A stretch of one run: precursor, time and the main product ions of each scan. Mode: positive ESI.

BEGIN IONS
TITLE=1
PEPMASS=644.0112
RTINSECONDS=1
644.0114 999
641.0151 69
639.9694 78
604.0452 54
603.0256 85
602.0273 403
582.0312 97
562.0078 80
538.0233 72
455.9958 54
END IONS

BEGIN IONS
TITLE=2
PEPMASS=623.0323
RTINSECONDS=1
623.0331 999
558.0164 297
541.0085 101
540.0067 991
477.9891 373
475.9948 204
455.9868 177
415.9731 121
413.9777 129
393.9704 203
END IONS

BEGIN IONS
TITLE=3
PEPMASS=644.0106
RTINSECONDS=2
644.0106 999
639.9920 53
602.0185 390
563.0053 48
540.0062 72
518.0082 83
304.8436 47
292.9196 49
END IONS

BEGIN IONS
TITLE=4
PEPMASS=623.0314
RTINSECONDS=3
623.0313 999
558.0174 310
541.0085 110
540.0062 984
477.9897 352
475.9948 200
455.9892 180
415.9731 137
413.9767 137
393.9704 182
END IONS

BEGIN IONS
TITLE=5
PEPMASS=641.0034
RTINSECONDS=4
641.0011 68
603.0296 55
602.0257 999
582.0201 72
518.0059 57
END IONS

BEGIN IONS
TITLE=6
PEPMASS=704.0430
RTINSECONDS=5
686.0106 66
645.0187 140
644.0114 999
603.0193 114
602.0315 250
END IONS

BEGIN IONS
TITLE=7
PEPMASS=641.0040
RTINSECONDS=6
640.9952 175
603.0392 120
602.0229 999
582.0167 184
539.9991 121
318.9928 75
END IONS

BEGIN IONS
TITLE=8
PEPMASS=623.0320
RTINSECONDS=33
623.0322 999
558.0167 308
541.0076 112
540.0063 936
477.9892 374
475.9932 210
455.9876 173
415.9727 122
413.9768 122
393.9705 179
END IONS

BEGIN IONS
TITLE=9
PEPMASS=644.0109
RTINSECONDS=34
644.0139 999
610.2259 54
603.9562 56
602.0255 274
581.9989 74
562.0169 68
518.0109 65
422.8380 72
296.9010 54
END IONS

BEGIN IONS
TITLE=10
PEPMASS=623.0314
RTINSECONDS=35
623.0313 999
558.0176 319
541.0079 130
540.0054 974
477.9898 377
475.9939 196
455.9875 190
415.9722 127
413.9778 123
393.9715 198
END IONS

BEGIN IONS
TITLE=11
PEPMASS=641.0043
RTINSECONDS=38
641.0057 140
603.0276 400
602.0222 999
582.0098 145
518.0004 186
END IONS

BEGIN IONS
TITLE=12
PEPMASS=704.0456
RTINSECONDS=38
677.9988 50
645.0164 183
644.0095 999
622.0361 110
602.0234 342
END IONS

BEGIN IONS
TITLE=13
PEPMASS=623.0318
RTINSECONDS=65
623.0322 999
558.0154 315
541.0078 114
540.0062 922
477.9901 379
475.9941 206
455.9879 144
415.9732 131
413.9762 124
393.9698 193
END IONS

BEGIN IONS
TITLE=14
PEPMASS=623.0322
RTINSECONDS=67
623.0320 999
558.0154 334
541.0095 119
540.0056 895
477.9896 369
475.9936 222
455.9874 169
415.9730 126
413.9771 136
393.9702 200
END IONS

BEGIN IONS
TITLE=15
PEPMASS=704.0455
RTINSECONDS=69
685.9600 54
645.0191 82
644.0106 999
603.0211 59
602.0250 212
582.0095 51
562.0139 52
510.8852 66
202.0671 61
END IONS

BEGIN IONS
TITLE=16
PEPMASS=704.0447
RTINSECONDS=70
645.0091 199
644.0114 999
602.0215 143
582.0144 67
499.7707 54
195.0358 51
END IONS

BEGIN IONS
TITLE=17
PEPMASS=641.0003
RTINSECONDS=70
640.9962 218
603.0223 124
602.0225 999
582.0236 88
331.2176 81
END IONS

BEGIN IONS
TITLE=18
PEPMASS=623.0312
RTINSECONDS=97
623.0313 999
558.0159 311
541.0094 110
540.0060 990
477.9887 353
475.9930 208
455.9887 195
415.9742 122
413.9766 132
393.9702 189
END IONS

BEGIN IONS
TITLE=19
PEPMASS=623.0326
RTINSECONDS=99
623.0312 999
558.0156 301
541.0107 111
540.0063 992
477.9891 371
475.9935 218
455.9869 166
415.9727 131
413.9763 125
393.9703 202
END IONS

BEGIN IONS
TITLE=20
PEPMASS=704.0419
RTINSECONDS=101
645.0065 109
644.0132 999
602.0195 261
366.0410 42
310.9844 51
END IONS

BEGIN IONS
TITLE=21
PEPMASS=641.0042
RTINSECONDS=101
641.0060 152
603.0247 347
602.0233 999
337.5034 197
END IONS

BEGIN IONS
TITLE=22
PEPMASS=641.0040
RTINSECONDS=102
641.0124 228
603.0175 262
602.0242 999
582.0256 207
END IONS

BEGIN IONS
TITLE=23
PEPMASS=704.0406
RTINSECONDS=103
645.0182 85
644.0119 999
622.0279 59
603.0173 61
602.0208 212
531.5434 57
END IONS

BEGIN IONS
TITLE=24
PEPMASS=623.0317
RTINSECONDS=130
623.0319 999
558.0182 313
541.0082 123
540.0060 960
477.9893 350
475.9935 220
455.9879 177
415.9730 125
413.9753 116
393.9709 193
END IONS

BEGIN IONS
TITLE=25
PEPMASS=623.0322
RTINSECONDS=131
623.0322 999
558.0171 343
541.0094 111
540.0060 973
477.9885 390
475.9947 200
455.9871 183
415.9736 120
413.9759 136
393.9707 231
END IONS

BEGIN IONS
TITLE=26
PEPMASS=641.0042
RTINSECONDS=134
641.0108 154
622.0687 77
602.0240 999
518.0015 85
338.9649 77
END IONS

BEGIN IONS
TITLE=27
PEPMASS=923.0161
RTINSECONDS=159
923.0091 512
644.0036 83
303.0664 75
302.0746 224
301.0735 999
END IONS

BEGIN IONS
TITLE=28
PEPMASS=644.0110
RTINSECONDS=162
644.0085 999
603.0247 101
602.0196 315
582.0242 60
540.0154 63
397.9678 58
186.9915 55
END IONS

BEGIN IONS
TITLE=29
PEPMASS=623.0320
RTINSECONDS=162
623.0326 999
558.0159 326
540.0063 952
477.9891 354
475.9948 224
455.9878 183
415.9728 122
413.9772 138
393.9709 213
331.9553 110
END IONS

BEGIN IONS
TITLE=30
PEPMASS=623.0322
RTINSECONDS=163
623.0315 999
558.0161 312
541.0090 115
540.0069 872
477.9891 309
475.9940 199
455.9861 145
415.9719 127
413.9764 124
393.9716 184
END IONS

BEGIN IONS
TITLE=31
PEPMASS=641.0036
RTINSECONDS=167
640.9955 150
622.0281 82
604.0331 79
603.0228 193
602.0173 999
582.0109 63
528.7955 55
END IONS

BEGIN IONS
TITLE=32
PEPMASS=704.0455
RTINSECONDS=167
645.0056 82
644.0083 999
602.0124 85
582.0123 111
END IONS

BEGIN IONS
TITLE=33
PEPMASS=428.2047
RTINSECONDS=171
428.2089 93
331.2010 54
274.9296 53
258.1121 49
189.1163 69
184.0740 999
125.0012 146
121.1010 68
104.1054 105
END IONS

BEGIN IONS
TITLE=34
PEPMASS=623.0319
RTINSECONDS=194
623.0313 999
558.0157 310
541.0099 128
540.0057 977
477.9885 360
475.9951 217
455.9874 195
415.9725 136
413.9769 136
393.9700 183
END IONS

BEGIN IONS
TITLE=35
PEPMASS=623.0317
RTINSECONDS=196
623.0323 951
558.0164 297
541.0071 118
540.0059 999
477.9890 344
475.9921 212
455.9865 192
415.9709 136
413.9762 113
393.9702 201
END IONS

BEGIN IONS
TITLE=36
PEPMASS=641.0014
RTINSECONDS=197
640.9980 104
603.0222 249
602.0198 999
582.0601 74
582.0128 67
519.9959 62
410.9549 65
396.9066 73
287.1148 79
END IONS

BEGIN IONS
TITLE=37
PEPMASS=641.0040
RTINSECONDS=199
641.0029 192
622.0194 61
602.0198 999
455.9997 66
END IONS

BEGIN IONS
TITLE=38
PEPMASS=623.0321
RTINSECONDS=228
623.0327 928
558.0161 298
541.0092 114
540.0056 999
477.9908 342
475.9952 190
455.9862 186
415.9715 104
413.9749 120
393.9703 199
END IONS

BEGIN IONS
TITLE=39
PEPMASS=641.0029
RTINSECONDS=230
641.0067 197
638.1462 96
604.0265 143
603.0447 261
603.0219 205
602.0198 999
582.0272 168
540.0013 122
499.7372 116
END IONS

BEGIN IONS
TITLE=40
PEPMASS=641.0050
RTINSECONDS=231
641.0107 185
622.0338 95
603.0169 217
602.0223 999
561.9976 113
494.2104 147
END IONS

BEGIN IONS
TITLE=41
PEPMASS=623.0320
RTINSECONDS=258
623.0321 949
558.0186 352
540.0065 999
477.9895 388
475.9953 212
455.9868 215
415.9720 132
413.9760 150
393.9711 206
331.9548 116
END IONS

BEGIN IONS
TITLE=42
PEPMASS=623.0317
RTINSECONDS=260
623.0316 999
558.0161 309
541.0073 124
540.0060 960
477.9888 332
475.9940 196
455.9864 197
415.9716 123
413.9772 137
393.9701 195
END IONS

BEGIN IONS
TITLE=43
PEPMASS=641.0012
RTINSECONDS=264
602.0219 999
582.0027 175
521.2761 158
240.8959 182
END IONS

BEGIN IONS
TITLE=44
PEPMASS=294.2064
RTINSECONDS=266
294.2061 55
276.2005 89
208.1666 122
192.1446 43
191.1427 168
149.0942 177
136.0854 62
135.0822 402
122.0692 97
121.0648 999
END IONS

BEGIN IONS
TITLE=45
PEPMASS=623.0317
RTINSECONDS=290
623.0327 864
558.0168 323
541.0090 112
540.0065 999
477.9898 358
475.9929 231
455.9883 182
415.9728 144
413.9778 165
393.9717 213
END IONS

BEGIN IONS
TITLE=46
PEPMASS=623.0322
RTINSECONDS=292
623.0320 939
558.0167 338
541.0103 134
540.0060 999
477.9896 380
475.9941 207
455.9875 179
415.9728 126
413.9786 127
393.9695 232
END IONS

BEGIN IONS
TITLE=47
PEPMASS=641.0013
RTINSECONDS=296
641.0079 246
602.0236 999
562.8568 130
539.9928 129
328.1586 121
177.1679 125
117.0962 148
END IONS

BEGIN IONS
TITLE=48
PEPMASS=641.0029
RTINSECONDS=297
602.0195 999
585.3046 181
584.2897 331
582.0275 201
420.0121 189
128.9966 176
END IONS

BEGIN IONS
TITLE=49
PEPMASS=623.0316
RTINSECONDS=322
623.0306 999
558.0159 354
540.0049 971
477.9893 386
475.9930 219
455.9872 235
415.9742 141
413.9777 143
393.9705 232
331.9526 125
END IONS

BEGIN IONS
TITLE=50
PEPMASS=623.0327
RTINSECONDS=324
623.0331 961
558.0174 346
540.0062 999
477.9892 375
475.9931 252
455.9872 221
415.9715 149
413.9780 155
393.9708 218
331.9539 134
END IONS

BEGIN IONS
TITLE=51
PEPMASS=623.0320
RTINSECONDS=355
623.0327 905
558.0151 324
541.0109 125
540.0059 999
477.9902 413
475.9933 239
455.9873 204
415.9735 143
413.9768 171
393.9704 223
END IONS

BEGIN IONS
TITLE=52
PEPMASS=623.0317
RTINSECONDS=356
623.0318 999
558.0178 331
540.0052 985
477.9898 402
475.9931 224
455.9879 169
415.9717 139
413.9782 124
393.9698 226
331.9533 117
END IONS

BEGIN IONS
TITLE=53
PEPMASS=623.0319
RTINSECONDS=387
623.0320 914
558.0173 330
540.0065 999
477.9893 384
475.9954 219
455.9875 195
415.9736 139
413.9774 142
393.9700 217
331.9544 120
END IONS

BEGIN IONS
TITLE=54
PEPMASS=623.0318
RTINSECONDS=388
623.0320 954
558.0171 316
541.0099 115
540.0058 999
477.9887 421
475.9928 226
455.9871 203
415.9727 124
413.9749 142
393.9709 233
END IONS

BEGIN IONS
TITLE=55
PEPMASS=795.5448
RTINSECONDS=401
795.5425 999
747.9415 34
729.9357 60
611.5132 43
602.0248 41
509.1128 38
465.1778 38
185.0748 55
184.0715 104
104.1083 35
END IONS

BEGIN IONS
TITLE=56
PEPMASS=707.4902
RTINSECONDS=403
707.4897 999
505.3143 6
479.3329 7
287.0144 6
185.0755 11
184.0732 137
178.1108 8
177.0516 6
133.0879 8
124.9972 8
END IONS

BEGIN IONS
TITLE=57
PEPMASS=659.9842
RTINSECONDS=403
459.2772 326
283.1776 145
221.1379 218
184.0746 287
177.1111 913
175.1022 103
159.1066 120
136.0630 170
134.0916 242
133.0867 999
END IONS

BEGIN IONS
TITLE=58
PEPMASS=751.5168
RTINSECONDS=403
751.5177 999
571.4834 21
540.0211 19
396.3542 17
225.0098 17
185.0713 19
184.0730 243
146.9794 27
END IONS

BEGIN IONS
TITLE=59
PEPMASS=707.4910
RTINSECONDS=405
707.4910 999
644.0065 33
340.2239 45
185.0810 93
184.0728 740
125.0004 36
END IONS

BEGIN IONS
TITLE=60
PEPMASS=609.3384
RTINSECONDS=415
609.3375 999
185.0724 55
184.0733 221
END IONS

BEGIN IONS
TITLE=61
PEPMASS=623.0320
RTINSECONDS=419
623.0320 972
558.0167 333
541.0090 122
540.0072 999
477.9893 432
475.9942 252
455.9873 236
415.9731 119
413.9774 136
393.9699 210
END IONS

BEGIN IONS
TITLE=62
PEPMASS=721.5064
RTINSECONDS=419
721.5066 999
504.3476 35
357.1975 20
249.2099 20
185.0753 38
184.0727 296
134.0918 18
END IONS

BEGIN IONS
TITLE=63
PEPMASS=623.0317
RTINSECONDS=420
623.0316 878
558.0162 307
540.0058 999
477.9895 351
475.9931 200
455.9882 194
415.9717 150
413.9763 129
393.9698 209
331.9524 113
END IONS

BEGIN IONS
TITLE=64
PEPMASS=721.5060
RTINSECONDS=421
721.5067 999
535.3992 23
502.5234 16
374.3013 16
243.1640 19
185.0754 22
184.0734 292
178.1196 19
146.9851 15
END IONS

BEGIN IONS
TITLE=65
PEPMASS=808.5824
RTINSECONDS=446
808.5913 223
749.5013 201
627.5298 76
626.5292 83
625.5148 175
603.5398 102
331.2258 129
184.0746 999
164.9961 81
146.9815 459
END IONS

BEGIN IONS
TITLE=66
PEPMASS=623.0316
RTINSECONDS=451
623.0328 933
558.0167 345
540.0056 999
477.9890 372
475.9924 231
455.9876 202
415.9733 138
413.9776 140
393.9702 206
331.9548 112
END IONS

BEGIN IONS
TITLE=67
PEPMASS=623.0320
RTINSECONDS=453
623.0322 974
558.0169 319
540.0057 999
477.9897 431
475.9956 229
455.9862 197
415.9730 147
413.9780 155
393.9705 265
331.9553 133
END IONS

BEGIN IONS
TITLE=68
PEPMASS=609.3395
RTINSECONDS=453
609.3411 999
431.3506 94
311.2970 50
266.1382 29
184.0727 63
115.0724 33
97.1029 52
END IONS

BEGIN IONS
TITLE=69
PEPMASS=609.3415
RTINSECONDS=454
609.3422 999
607.3905 37
607.3222 39
487.3300 38
283.2794 46
184.0731 155
178.1315 42
104.1132 44
END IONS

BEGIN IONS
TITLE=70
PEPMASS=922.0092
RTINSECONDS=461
922.0111 999
789.9959 28
784.5624 18
783.5820 43
782.5613 40
723.4902 22
565.9500 19
325.0078 26
184.0731 111
146.9805 37
END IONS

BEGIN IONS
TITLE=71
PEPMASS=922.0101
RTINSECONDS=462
922.0078 999
789.9946 36
783.5699 38
782.5608 41
724.4787 20
677.9680 24
600.5032 16
407.2975 16
184.0723 105
146.9824 17
END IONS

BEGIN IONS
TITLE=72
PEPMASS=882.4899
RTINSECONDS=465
882.5007 166
783.5608 106
782.5553 82
723.4752 66
417.2825 55
307.9781 59
306.9791 83
305.9800 999
283.0173 52
184.0740 306
END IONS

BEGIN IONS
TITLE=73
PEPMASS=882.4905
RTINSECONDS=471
882.4952 340
629.2577 53
307.9814 164
306.9827 223
305.9801 999
303.9881 114
295.1933 53
283.9974 59
184.0728 247
104.1139 105
END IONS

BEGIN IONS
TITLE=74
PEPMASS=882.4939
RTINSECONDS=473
783.5762 52
467.2508 46
307.9882 53
306.9855 117
305.9814 999
303.9767 46
291.7070 43
285.9965 40
184.0748 251
END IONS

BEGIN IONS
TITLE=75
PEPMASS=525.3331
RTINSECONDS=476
525.3326 999
523.5980 116
522.6025 188
390.0110 33
320.1560 44
254.2456 40
184.8888 74
181.1235 35
123.1175 39
END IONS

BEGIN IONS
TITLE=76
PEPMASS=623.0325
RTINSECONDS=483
623.0316 999
558.0178 362
540.0051 972
477.9890 385
475.9923 227
455.9877 182
415.9730 159
413.9789 164
393.9709 260
331.9537 130
END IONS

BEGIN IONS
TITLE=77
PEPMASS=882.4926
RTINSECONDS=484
882.4889 157
307.9816 45
306.9816 193
305.9812 999
303.9866 50
184.0716 42
END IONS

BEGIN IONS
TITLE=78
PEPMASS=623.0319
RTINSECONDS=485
623.0328 956
558.0168 329
540.0062 999
477.9897 421
475.9944 263
455.9884 199
415.9727 156
413.9778 157
393.9709 257
331.9538 117
END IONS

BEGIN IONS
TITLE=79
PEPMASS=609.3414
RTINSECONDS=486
609.3390 999
607.3284 55
507.2888 26
285.0045 36
283.2737 38
282.2823 24
261.2178 27
225.0495 34
184.0701 42
167.0941 26
END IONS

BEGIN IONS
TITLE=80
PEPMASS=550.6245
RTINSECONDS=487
550.6281 999
493.9906 82
355.1927 55
296.3452 54
END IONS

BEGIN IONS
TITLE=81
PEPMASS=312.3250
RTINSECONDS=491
312.3271 999
236.8864 21
214.2109 24
133.1031 22
125.0933 31
117.1114 20
116.1034 20
END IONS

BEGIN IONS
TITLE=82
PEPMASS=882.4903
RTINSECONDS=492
882.4958 128
307.9862 43
306.9805 118
305.9809 999
303.9846 53
289.9878 51
184.0745 75
END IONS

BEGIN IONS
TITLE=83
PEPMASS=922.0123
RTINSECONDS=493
922.0115 999
790.0002 22
783.5762 45
782.5676 126
723.4773 38
677.9724 43
599.5036 39
324.9999 31
184.0727 82
146.9847 107
END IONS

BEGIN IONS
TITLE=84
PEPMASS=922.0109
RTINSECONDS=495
922.0121 999
789.9875 29
783.5737 29
782.5707 110
724.4951 37
600.5046 18
599.4999 38
325.0136 17
184.0727 85
146.9817 38
END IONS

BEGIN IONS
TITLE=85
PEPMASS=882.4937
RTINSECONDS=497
882.4982 175
306.9816 202
305.9814 999
303.9885 91
184.0760 66
104.1090 63
END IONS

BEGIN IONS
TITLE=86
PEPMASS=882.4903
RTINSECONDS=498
882.4924 180
307.9856 56
306.9813 164
305.9805 999
184.0713 70
END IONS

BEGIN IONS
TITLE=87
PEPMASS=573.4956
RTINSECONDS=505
573.4971 999
571.4599 182
441.2820 45
283.2662 53
282.2806 50
199.0908 49
184.0718 61
177.1112 49
139.0741 56
97.1043 56
END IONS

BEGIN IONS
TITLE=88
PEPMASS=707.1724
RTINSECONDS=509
707.1667 999
359.0265 125
357.0710 143
356.0710 136
355.0697 148
300.0627 82
299.0599 141
225.0374 97
223.0649 169
184.0731 550
END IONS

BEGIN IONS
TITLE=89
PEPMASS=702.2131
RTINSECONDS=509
429.0941 292
373.0831 275
360.0258 244
359.0287 599
356.0699 396
355.0712 999
299.0626 726
285.0105 244
223.0642 611
184.0731 398
END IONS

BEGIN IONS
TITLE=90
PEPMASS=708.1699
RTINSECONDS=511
708.1727 999
358.0646 119
303.0154 79
301.0801 97
301.0540 106
300.0594 88
225.0453 103
224.0674 96
223.0630 85
184.0716 466
END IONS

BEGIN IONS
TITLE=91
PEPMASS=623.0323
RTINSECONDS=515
623.0329 999
558.0173 354
541.0104 114
540.0061 913
477.9892 409
475.9930 233
455.9879 211
415.9723 143
413.9781 146
393.9713 223
END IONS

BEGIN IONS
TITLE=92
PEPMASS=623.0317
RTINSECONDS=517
623.0314 896
558.0172 304
541.0088 129
540.0066 999
477.9890 376
475.9937 205
455.9869 186
415.9747 126
413.9788 136
393.9718 214
END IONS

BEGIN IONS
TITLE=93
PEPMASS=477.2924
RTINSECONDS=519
365.1691 161
309.1061 573
308.1989 52
271.0561 204
254.0440 123
253.0423 999
251.0517 46
177.0089 81
147.1156 59
END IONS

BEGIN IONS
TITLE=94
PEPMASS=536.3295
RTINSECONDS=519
499.2824 89
366.1718 186
365.1685 693
310.1096 88
309.1061 681
299.3085 158
283.2830 273
282.2785 999
253.0433 809
147.1152 150
END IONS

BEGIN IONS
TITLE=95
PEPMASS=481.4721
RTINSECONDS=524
299.3040 124
283.2821 97
282.2774 999
281.2909 156
254.2476 50
243.2449 109
227.2206 138
226.2171 795
225.2302 81
END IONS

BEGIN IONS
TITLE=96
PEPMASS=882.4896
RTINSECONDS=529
882.4868 158
307.9789 63
306.9795 195
305.9807 999
303.9878 50
151.1548 41
104.1080 85
END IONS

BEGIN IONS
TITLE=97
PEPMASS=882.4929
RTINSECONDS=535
882.4839 184
306.9817 109
305.9809 999
END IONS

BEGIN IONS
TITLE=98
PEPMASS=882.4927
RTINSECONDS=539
882.4847 95
307.9827 100
306.9828 188
305.9813 999
303.9821 63
END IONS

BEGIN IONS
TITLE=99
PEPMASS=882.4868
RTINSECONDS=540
882.4949 152
578.5187 43
307.9874 107
306.9831 173
305.9808 999
303.9901 66
123.0826 41
104.1051 58
END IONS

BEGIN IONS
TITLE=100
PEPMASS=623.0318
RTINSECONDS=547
623.0320 938
558.0163 340
540.0068 999
477.9899 317
475.9943 193
455.9871 211
415.9728 126
413.9769 145
393.9707 193
331.9547 101
END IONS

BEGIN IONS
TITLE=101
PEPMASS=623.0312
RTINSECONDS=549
623.0323 986
558.0172 327
540.0070 999
477.9897 366
475.9938 219
455.9872 180
415.9721 127
413.9774 144
393.9712 203
331.9543 129
END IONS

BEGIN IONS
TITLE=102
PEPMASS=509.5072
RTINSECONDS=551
509.5002 42
299.3040 59
283.2835 162
282.2789 966
281.3007 106
271.2745 129
255.2479 178
254.2473 999
253.2642 110
226.2181 55
END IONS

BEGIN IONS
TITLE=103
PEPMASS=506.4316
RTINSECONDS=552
310.3077 79
299.2997 98
283.2793 44
282.2789 999
281.2947 123
271.2744 132
254.2468 947
253.2677 108
226.2170 76
225.2309 60
END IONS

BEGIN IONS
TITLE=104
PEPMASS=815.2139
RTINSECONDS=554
373.0768 245
359.0283 248
356.0695 436
355.0709 980
300.0581 270
299.0627 999
285.0067 256
239.0953 791
225.0420 347
167.0556 440
END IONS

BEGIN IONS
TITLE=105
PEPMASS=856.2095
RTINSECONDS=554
856.2052 999
361.0285 247
359.0299 229
358.0696 228
357.0687 526
356.0681 181
355.0698 343
300.0627 150
299.0637 197
285.0099 155
END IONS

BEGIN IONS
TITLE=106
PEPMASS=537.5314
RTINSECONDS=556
310.3111 71
301.0616 70
300.0634 72
299.3065 263
299.0668 84
283.2805 242
282.2800 999
281.2930 111
225.0388 74
167.0524 82
END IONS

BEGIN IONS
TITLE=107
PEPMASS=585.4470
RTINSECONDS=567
585.4468 999
583.4839 65
558.0201 207
475.9979 85
413.9737 75
283.2886 80
280.2611 76
264.2672 57
193.0931 56
177.1264 98
END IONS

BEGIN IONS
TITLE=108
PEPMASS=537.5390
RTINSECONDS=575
300.3058 43
299.3085 106
283.2817 103
282.2795 999
281.2928 138
280.2654 163
END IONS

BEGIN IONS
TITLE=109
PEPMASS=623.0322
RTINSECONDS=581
623.0318 892
558.0155 327
541.0086 134
540.0061 999
477.9880 369
475.9936 221
455.9859 197
415.9739 151
413.9763 155
393.9710 225
END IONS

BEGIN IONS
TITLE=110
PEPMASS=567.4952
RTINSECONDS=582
567.4950 999
327.3433 182
311.3160 211
310.3105 911
300.3162 76
299.3027 113
284.2950 96
283.2861 122
282.2792 683
150.1342 52
END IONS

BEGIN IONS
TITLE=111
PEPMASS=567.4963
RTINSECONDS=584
567.4929 999
312.3241 58
311.3111 221
310.3112 745
309.3299 62
299.3041 82
283.2748 65
282.2807 572
281.3016 112
249.2365 56
END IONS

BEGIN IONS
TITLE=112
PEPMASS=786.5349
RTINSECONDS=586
663.4534 234
608.3957 158
607.3928 414
552.3298 230
551.3290 490
496.2719 129
495.2661 464
184.0743 114
125.0845 182
124.0876 999
END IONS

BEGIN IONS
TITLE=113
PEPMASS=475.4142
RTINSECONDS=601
473.3425 78
413.1780 59
251.0491 78
247.1369 91
205.1202 119
164.1174 71
163.1110 305
149.0609 600
108.0519 119
107.0499 999
END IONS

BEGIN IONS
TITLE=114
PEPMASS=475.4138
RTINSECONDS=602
473.3482 42
163.1106 444
150.0650 71
149.1001 41
149.0599 460
121.0686 82
109.0544 78
108.0524 66
107.0496 999
END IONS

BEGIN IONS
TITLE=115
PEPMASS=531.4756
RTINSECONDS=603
516.4503 94
515.4374 140
219.1712 146
203.1497 87
163.1124 589
150.0608 102
149.0593 675
147.0785 205
121.0645 100
107.0508 999
END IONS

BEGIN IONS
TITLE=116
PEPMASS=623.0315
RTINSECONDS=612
623.0315 959
558.0166 319
541.0062 118
540.0049 999
477.9890 412
475.9930 248
455.9876 212
415.9740 130
413.9760 134
393.9698 265
END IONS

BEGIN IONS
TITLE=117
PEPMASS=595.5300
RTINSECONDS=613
595.5258 999
593.5137 120
327.3372 49
311.3110 160
310.3098 176
309.3265 74
267.2655 47
210.1856 49
107.0741 45
95.0888 42
END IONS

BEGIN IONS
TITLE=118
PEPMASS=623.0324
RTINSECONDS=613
623.0322 918
558.0141 378
541.0078 122
540.0060 999
477.9901 384
475.9926 204
455.9876 242
415.9721 128
413.9767 129
393.9716 286
END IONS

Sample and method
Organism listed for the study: Chordata
Mass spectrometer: maXis
Sample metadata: method: C18 reverse phase, ESI positive, maXis Impact HD; material: feces (bile acid extract); extract: methanol (100%); health: no disease reported; animal group: birds
Study: TEST Bile Acids
